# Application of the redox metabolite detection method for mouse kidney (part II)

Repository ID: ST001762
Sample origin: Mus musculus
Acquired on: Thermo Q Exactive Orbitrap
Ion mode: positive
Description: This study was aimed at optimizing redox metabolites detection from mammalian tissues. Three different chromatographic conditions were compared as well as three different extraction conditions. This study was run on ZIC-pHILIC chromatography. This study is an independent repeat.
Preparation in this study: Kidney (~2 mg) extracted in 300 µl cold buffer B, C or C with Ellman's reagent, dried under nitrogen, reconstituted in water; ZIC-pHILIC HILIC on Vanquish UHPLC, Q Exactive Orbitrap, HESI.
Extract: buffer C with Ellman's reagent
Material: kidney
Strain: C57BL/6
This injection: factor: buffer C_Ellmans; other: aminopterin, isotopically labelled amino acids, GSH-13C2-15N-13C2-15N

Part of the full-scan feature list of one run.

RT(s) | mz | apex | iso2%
847 | 148.060 | 3.9e5 | -
847 | 114.066 | 2.4e5 | -
847 | 137.103 | 1.9e5 | -
847 | 933.524 | 1.8e5 | -
847 | 933.464 | 1.7e5 | -
847 | 714.894 | 1.6e5 | -
847 | 84.081 | 1.6e5 | -
847 | 162.112 | 1.5e5 | -
847 | 358.201 | 1.4e5 | -
847 | 991.429 | 1.3e5 | -
847 | 209.075 | 1.2e5 | -
847 | 881.493 | 1.1e5 | -
847 | 933.640 | 1.1e5 | -
847 | 318.213 | 9.1e4 | -
847 | 705.390 | 8.8e4 | -
847 | 118.086 | 8.5e4 | -
847 | 835.046 | 8.0e4 | -
847 | 769.152 | 7.8e4 | -
847 | 991.367 | 6.8e4 | -
847 | 311.035 | 6.5e4 | -
847 | 191.103 | 6.2e4 | -
847 | 332.331 | 6.1e4 | -
848 | 933.404 | 2.0e5 | -
848 | 714.977 | 1.3e5 | -
848 | 148.110 | 1.2e5 | -
848 | 881.661 | 8.9e4 | -
848 | 933.170 | 8.5e4 | -
848 | 363.046 | 7.9e4 | -
848 | 249.067 | 6.1e4 | -
850 | 231.069 | 1.8e5 | -
850 | 881.550 | 1.0e5 | -
850 | 289.053 | 6.8e4 | -
850 | 291.024 | 6.6e4 | -
851 | 881.716 | 1.2e5 | -
851 | 210.108 | 9.3e4 | -
853 | 991.493 | 9.5e4 | -
853 | 793.497 | 6.4e4 | -
854 | 355.155 | 3.4e5 | -
854 | 705.223 | 1.3e5 | -
854 | 933.288 | 1.2e5 | -
854 | 991.867 | 1.1e5 | -
854 | 704.973 | 6.8e4 | -
856 | 104.107 | 5.4e5 | -
856 | 132.077 | 4.1e5 | -
856 | 114.066 | 1.5e5 | -
856 | 933.582 | 1.4e5 | -
856 | 123.594 | 1.2e5 | -
856 | 705.057 | 8.9e4 | -
856 | 793.396 | 7.3e4 | -
856 | 715.061 | 6.6e4 | -
857 | 881.772 | 1.4e5 | -
857 | 755.757 | 7.4e4 | -
859 | 793.644 | 8.8e4 | -
862 | 835.260 | 7.3e4 | -
865 | 258.110 | 5.6e5 | -
865 | 835.311 | 8.2e4 | -
865 | 835.204 | 7.2e4 | -
868 | 218.186 | 2.2e5 | -
869 | 403.233 | 6.1e4 | -
871 | 933.464 | 1.1e5 | -
872 | 175.106 | 6.5e4 | -
874 | 255.097 | 8.2e5 | -
874 | 137.071 | 7.3e5 | -
875 | 120.972 | 9.0e4 | -
877 | 705.139 | 1.0e5 | -
877 | 240.142 | 7.4e4 | -
877 | 139.050 | 6.2e4 | -
878 | 430.001 | 1.0e5 | -
880 | 175.182 | 6.8e4 | -
881 | 175.112 | 3.3e5 | -
881 | 175.127 | 2.5e5 | -
881 | 175.180 | 7.3e4 | -
883 | 70.065 | 1.0e5 | -
884 | 197.101 | 4.5e5 | -
884 | 130.097 | 1.5e5 | -
884 | 881.605 | 7.0e4 | -
886 | 176.116 | 6.5e5 | -
886 | 184.124 | 2.0e5 | -
886 | 158.092 | 1.7e5 | -
886 | 184.130 | 6.5e4 | -
886 | 933.644 | 6.1e4 | -
889 | 219.083 | 1.5e5 | -
889 | 175.058 | 6.9e4 | -
889 | 175.106 | 6.6e4 | -
893 | 115.964 | 6.7e4 | -
899 | 881.550 | 6.8e4 | -
901 | 162.907 | 1.3e5 | -
917 | 991.742 | 9.0e4 | -
922 | 184.889 | 1.1e5 | -
925 | 189.135 | 1.5e5 | -
934 | 258.110 | 1.0e5 | -
935 | 96.957 | 1.1e5 | -
950 | 258.110 | 3.6e5 | -
950 | 104.107 | 1.1e5 | -
967 | 120.102 | 3.8e5 | -
967 | 339.264 | 2.3e5 | -
973 | 258.110 | 6.0e5 | -
973 | 104.107 | 1.3e5 | -
973 | 122.006 | 7.3e4 | -
992 | 258.110 | 1.5e5 | -
